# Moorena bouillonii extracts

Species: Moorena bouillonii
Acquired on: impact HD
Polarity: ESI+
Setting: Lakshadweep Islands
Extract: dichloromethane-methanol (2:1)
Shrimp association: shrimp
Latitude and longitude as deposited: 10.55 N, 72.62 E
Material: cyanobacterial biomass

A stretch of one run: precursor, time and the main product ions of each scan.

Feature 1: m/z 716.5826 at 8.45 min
116.0445 32
365.2989 39
374.2587 775
375.2615 180
434.2838 48
713.5762 33
714.5663 44
716.5829 999

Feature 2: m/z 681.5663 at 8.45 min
73.0134 7
98.0299 6
105.0445 8
116.0432 24
149.0240 6
151.0478 6
191.0486 6
195.0764 6
221.0634 9
225.0242 14
239.0765 13
284.2547 11
293.1616 9
295.0937 6
311.1335 8
311.2883 13
341.0129 8
355.0619 32
359.0229 38
360.0233 9
363.2450 6
374.2588 112
375.2592 17
378.2312 6
429.0856 15
495.2592 14
551.3266 15
607.3981 9
650.5479 20
651.5559 8
663.4536 15
678.5300 7
678.5821 8
679.5509 16
681.5657 999

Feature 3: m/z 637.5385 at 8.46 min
123.0151 7
135.0947 6
156.1149 19
181.0612 8
193.0623 7
224.1463 41
239.0748 121
240.0773 14
246.1316 10
255.0688 7
255.1034 9
264.1433 6
283.2543 11
352.1688 16
366.1805 135
367.1817 33
380.2309 7
479.2648 44
480.2688 26
559.2682 12
634.3250 8
634.4035 145
634.4889 7
634.5723 12
634.6114 15
635.4055 112
635.5190 50
635.6335 10
637.5374 999

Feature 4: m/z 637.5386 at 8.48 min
123.0141 7
124.9932 6
156.1164 8
193.0660 7
195.0829 6
197.0588 6
210.1302 9
224.1505 26
237.0951 6
239.0744 95
240.0812 15
246.1312 16
255.2223 6
283.2547 18
349.1523 5
352.1715 6
355.2478 9
366.1808 81
367.1827 19
368.1904 5
377.2417 6
479.2717 32
480.2717 12
559.2784 7
620.2990 7
634.1838 6
634.4050 114
634.5361 6
634.5864 12
635.2648 6
635.3303 14
635.4097 106
635.5235 37
635.6334 7
637.5391 999

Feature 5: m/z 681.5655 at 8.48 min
116.0427 19
123.0142 10
149.0209 8
167.0305 7
173.0378 8
177.0748 7
191.0524 10
225.0288 10
237.0911 7
239.0797 15
285.0039 7
311.2915 10
341.0072 7
352.2801 9
355.0580 11
356.0608 8
359.0204 33
360.0276 13
374.2585 133
375.2645 23
380.2530 10
425.3176 7
428.3502 10
429.0822 23
495.2576 8
551.3323 9
552.3262 7
607.3920 13
650.5498 33
651.5551 8
678.5599 8
679.3643 9
679.5535 20
681.5655 999

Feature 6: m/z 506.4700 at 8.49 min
134.0676 13
137.0321 11
146.9827 13
163.0516 9
193.0623 11
222.1308 11
235.1106 9
251.1129 9
322.2448 17
349.1579 10
434.3698 123
435.3770 31
503.3212 11
503.3702 14
503.4100 12
504.3741 11
504.4509 18
506.4694 999

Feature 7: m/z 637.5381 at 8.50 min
123.0153 5
137.0338 6
224.1491 22
235.1174 6
239.0739 108
240.0798 10
246.1320 12
255.2216 7
283.2527 13
284.2533 5
311.2907 6
317.3076 7
352.1689 11
366.1801 67
367.1856 28
479.2676 31
480.2681 11
559.2678 11
634.4047 95
634.5964 8
635.4069 65
635.5220 18
635.6138 7
637.5381 999

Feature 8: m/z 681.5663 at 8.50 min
116.0422 19
137.0357 9
191.0521 13
209.0600 8
225.0254 23
249.0947 8
255.1022 8
283.2498 9
284.2578 10
311.2813 14
323.1785 9
341.0107 10
342.0035 9
355.0605 13
359.0198 39
374.2592 195
375.2587 25
379.1592 11
429.0837 12
430.0826 8
495.2630 16
551.3247 19
552.3272 9
607.3836 14
650.5519 32
651.5413 11
663.4624 10
678.6125 12
679.3621 16
679.5443 31
679.6013 16
681.5652 999

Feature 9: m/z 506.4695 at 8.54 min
123.0172 16
134.0723 17
137.0350 6
205.0619 8
235.1169 7
291.1506 6
293.1288 7
322.2400 13
379.3162 7
434.3752 109
435.3739 45
436.3789 9
437.1810 7
503.3674 17
506.4682 999

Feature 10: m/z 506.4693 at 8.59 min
123.0148 11
134.0751 5
322.2404 8
323.2495 5
364.2943 7
378.3120 8
434.3737 120
435.3757 46
436.3823 8
437.1848 8
503.3473 9
503.3995 9
504.4547 7
506.4698 999

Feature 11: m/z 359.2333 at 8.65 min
100.0843 51
359.2331 999

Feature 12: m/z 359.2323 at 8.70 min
301.1237 48
359.2326 999

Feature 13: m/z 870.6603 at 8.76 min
262.1276 81
366.1874 42
503.3060 24
533.2529 115
534.2543 33
559.2716 24
592.2656 132
593.2759 567
594.2786 167
595.2784 57
616.3887 43
619.2923 49
757.5726 29
870.6598 999

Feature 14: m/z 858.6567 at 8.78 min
262.1285 34
263.1305 25
349.2644 22
376.2025 60
474.2970 17
483.3068 18
503.3010 50
504.4055 20
590.4423 17
616.3934 34
618.4702 48
619.4681 26
703.5331 17
704.5280 17
857.1542 17
858.6587 999

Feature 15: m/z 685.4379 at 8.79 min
123.0171 32
193.0618 42
195.0803 32
223.0853 47
311.1381 30
311.2791 29
322.3047 52
369.1823 40
374.2562 32
441.3102 67
616.5179 33
650.5518 120
651.5562 56
682.5731 238
682.6553 47
683.3589 33
683.4393 34
683.5757 114
685.4373 999

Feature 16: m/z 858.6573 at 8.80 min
224.1477 22
262.1254 66
376.2029 34
463.3355 23
503.3015 24
504.3028 27
504.4042 15
616.3950 67
617.3898 31
618.4707 40
619.4681 23
703.5220 18
745.5757 25
746.5611 17
858.6562 999

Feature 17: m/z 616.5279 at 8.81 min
120.0161 30
123.0149 43
239.0760 46
255.1014 29
274.9186 29
329.1537 35
331.9416 36
366.1756 69
374.2594 721
375.2640 166
376.2655 31
413.9758 36
475.9854 38
477.9847 37
540.0056 145
558.0146 38
613.6368 32
614.5296 35
614.5688 47
616.5264 999

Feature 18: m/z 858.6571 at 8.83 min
195.0791 13
197.0591 15
262.1269 76
376.2044 107
377.2050 29
463.3349 22
475.2904 12
503.3078 46
504.3058 13
504.4006 19
590.4378 33
590.4885 12
616.3951 81
617.4009 29
618.4691 42
745.5804 35
858.6588 999

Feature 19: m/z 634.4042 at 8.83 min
156.1149 30
181.0633 32
195.0787 31
224.1470 123
239.0746 474
240.0767 53
246.1267 47
264.1458 30
283.2519 125
284.2574 22
304.2137 25
305.2310 27
326.1808 28
329.1564 31
352.1630 36
355.2498 42
366.1794 397
367.1853 70
379.2024 32
380.3828 45
479.2700 245
480.2758 53
631.4752 25
631.5376 50
632.5446 34
632.5975 48
634.4033 999

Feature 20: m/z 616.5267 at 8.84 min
137.0351 30
181.0613 27
195.0813 36
224.1488 55
225.0544 35
237.0947 35
295.1450 34
313.1571 27
329.1487 27
366.1852 45
374.2588 641
375.2607 118
376.2599 26
393.9577 30
457.9928 31
477.9905 73
479.2704 41
540.0054 103
558.0138 36
613.5435 83
613.6439 40
614.5533 54
616.5269 999

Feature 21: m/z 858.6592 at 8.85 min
197.0607 16
224.1505 40
262.1273 76
376.2027 61
377.2038 13
463.3390 18
503.3062 73
504.3059 20
504.4025 17
505.3960 13
590.4397 12
616.3917 59
617.4004 21
618.4711 44
745.5782 15
746.5787 20
747.5885 11
856.7196 11
858.6593 999

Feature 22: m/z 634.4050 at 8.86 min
196.1513 28
199.0770 27
224.1502 118
239.0735 534
240.0788 59
246.1300 60
267.1087 33
271.1122 25
283.2526 103
352.1632 56
355.2474 33
366.1813 311
367.1875 48
368.1849 23
379.2064 33
479.2713 156
480.2735 69
481.2764 25
515.5248 22
631.5154 42
631.5714 35
632.5409 45
632.5748 59
634.4044 999

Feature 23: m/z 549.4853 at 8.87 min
181.0615 29
197.0627 32
249.0986 24
253.0879 25
347.1705 36
546.4103 28
547.2674 28
547.3325 30
547.3825 48
547.4838 24
547.5482 25
549.4833 999

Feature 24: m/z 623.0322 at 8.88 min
123.0142 34
125.9657 35
239.0743 79
248.9651 50
269.9255 40
274.9169 49
287.9377 49
289.9357 87
291.9279 67
329.9477 36
331.9455 121
333.9458 45
351.9475 57
352.9399 55
353.9471 36
366.1792 44
393.9651 191
411.9803 43
413.9694 71
415.9651 166
455.9850 158
457.9852 62
475.9894 168
477.9862 333
478.9839 43
479.2647 33
540.0037 707
541.0057 101
558.0175 166
619.5310 58
620.3864 77
620.5346 38
620.5665 51
620.6090 45
621.3973 42
623.0331 999

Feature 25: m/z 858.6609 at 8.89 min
224.1465 43
262.1295 81
376.2055 45
425.1712 12
503.3051 49
504.3129 25
504.3901 21
590.4355 15
616.3884 57
617.4041 20
618.4726 54
619.4890 24
745.5634 32
858.6578 999

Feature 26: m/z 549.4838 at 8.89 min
123.0162 34
137.0334 29
181.0637 23
197.0592 19
245.0589 20
253.0920 27
267.1053 19
546.3955 21
546.4987 19
547.3104 42
547.4111 37
549.4838 999

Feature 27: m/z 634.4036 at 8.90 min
137.0347 26
154.0604 25
156.1155 21
181.0625 32
193.0657 28
197.0612 36
199.0763 23
211.0731 39
224.1478 133
239.0739 491
240.0795 65
255.1128 24
283.2483 69
284.2542 33
329.1408 21
339.1754 21
352.1665 65
355.2489 35
365.1430 26
366.1810 465
367.1780 52
380.3735 23
479.2686 219
480.2735 66
515.5108 24
532.3774 26
614.6252 21
631.3247 24
631.4897 31
631.5431 22
632.3970 35
632.4764 24
632.5770 101
634.4045 999

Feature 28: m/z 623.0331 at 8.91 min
239.0753 72
245.9209 58
287.9369 37
289.9305 58
329.9457 35
331.9452 57
351.9504 81
353.9480 45
366.1792 53
393.9654 188
413.9751 83
415.9683 124
416.9582 47
435.9752 40
455.9813 209
457.9771 46
475.9904 160
477.9854 285
478.9806 66
519.9987 37
540.0040 734
541.0043 96
558.0156 302
559.0156 50
619.5350 50
620.3918 94
620.5233 65
620.5688 54
621.3929 59
623.0325 999

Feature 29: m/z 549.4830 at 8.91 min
123.0164 36
137.0342 22
179.0541 23
179.0847 21
197.0612 18
225.0262 20
237.0916 17
255.1073 17
365.1888 19
473.2911 17
547.3024 23
547.3629 28
547.4213 24
547.4685 25
549.4833 999

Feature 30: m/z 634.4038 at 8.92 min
124.9935 55
156.1166 38
184.9564 26
209.0546 28
210.1297 35
224.1494 113
225.1543 40
235.1166 29
237.0935 37
239.0735 531
240.0801 48
241.0795 26
246.1316 46
264.1446 27
283.2534 75
284.2545 34
307.1389 26
329.1537 26
351.1722 39
352.1640 64
355.2517 43
366.1829 442
367.1846 85
377.2275 29
397.2798 32
479.2714 318
480.2744 78
631.4923 30
632.5818 102
634.4034 999

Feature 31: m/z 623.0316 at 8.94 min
125.9660 60
239.0734 48
269.9226 38
274.9162 42
287.9373 53
289.9313 59
309.9379 52
331.9421 132
333.9399 45
351.9532 93
352.9396 49
353.9481 45
393.9644 316
413.9706 161
415.9690 165
455.9815 173
457.9811 78
475.9931 257
477.9860 346
540.0032 948
541.0049 149
558.0154 275
619.5935 62
620.3885 94
620.5273 67
620.5997 54
621.3961 43
623.0327 999

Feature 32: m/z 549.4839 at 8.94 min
123.0147 18
137.0338 19
181.0648 40
197.0592 20
209.0605 28
211.0787 20
237.0954 28
277.0923 21
277.1281 20
279.1063 25
298.3358 19
345.1581 23
546.5712 22
547.2728 21
547.3380 28
547.3917 30
549.4825 999

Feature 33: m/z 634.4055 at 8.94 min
124.9951 24
132.9624 29
154.0639 25
156.1148 47
181.0652 41
197.0602 28
224.1500 165
225.1537 58
239.0740 546
240.0781 50
246.1345 42
283.2500 45
321.1583 27
324.3263 30
329.1456 44
352.1650 83
355.2514 33
366.1806 516
367.1841 62
479.2672 226
480.2685 100
481.2739 27
515.5194 28
631.5353 60
632.3838 35
632.4622 25
632.5347 46
632.6006 66
634.4041 999

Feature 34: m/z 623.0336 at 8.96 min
125.9655 43
239.0742 67
269.9237 43
287.9372 54
289.9302 87
291.9254 44
331.9450 136
333.9431 41
349.9551 39
351.9484 59
353.9494 44
366.1824 54
393.9631 230
395.9566 42
413.9712 120
415.9624 120
455.9832 156
457.9798 50
475.9914 225
477.9864 302
540.0037 961
541.0075 71
558.0186 297
619.5259 75
619.5892 39
620.3867 107
620.5282 63
620.6019 59
623.0325 999

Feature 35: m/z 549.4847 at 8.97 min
123.0156 42
179.0516 24
195.0788 20
209.0605 28
235.1149 23
296.3244 23
362.2487 21
546.4848 21
546.5604 22
547.2416 22
547.3522 39
547.4436 28
549.4836 999

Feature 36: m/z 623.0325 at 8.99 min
239.0745 69
289.9324 72
331.9439 99
351.9519 102
352.9355 45
353.9467 78
366.1783 56
373.9576 74
393.9677 195
413.9703 168
415.9671 145
416.9459 43
455.9822 214
457.9767 75
475.9919 195
477.9860 366
478.9819 43
540.0048 984
541.0067 141
558.0146 290
559.0182 41
619.5883 41
620.3934 127
620.5284 59
620.6038 79
621.3910 71
623.0314 999

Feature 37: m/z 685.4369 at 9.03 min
181.0630 59
191.0879 31
197.0590 33
295.0980 33
295.1404 51
311.2849 39
312.2854 38
323.3031 48
650.5511 72
651.5480 68
682.5897 70
682.6469 69
683.2985 37
683.3600 58
683.4562 36
683.5809 54
683.6396 85
685.4371 999

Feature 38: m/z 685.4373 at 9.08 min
123.0140 33
158.0979 46
181.0635 51
238.0962 38
275.0422 32
311.2866 54
365.1845 36
374.2630 39
441.3267 34
599.5818 48
650.5595 76
651.5559 77
682.5739 36
682.6737 40
683.4118 32
683.5867 59
683.6310 80
685.4377 999

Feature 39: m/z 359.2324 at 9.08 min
293.1239 45
359.2313 999

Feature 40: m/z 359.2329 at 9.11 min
359.1933 55
359.2312 999
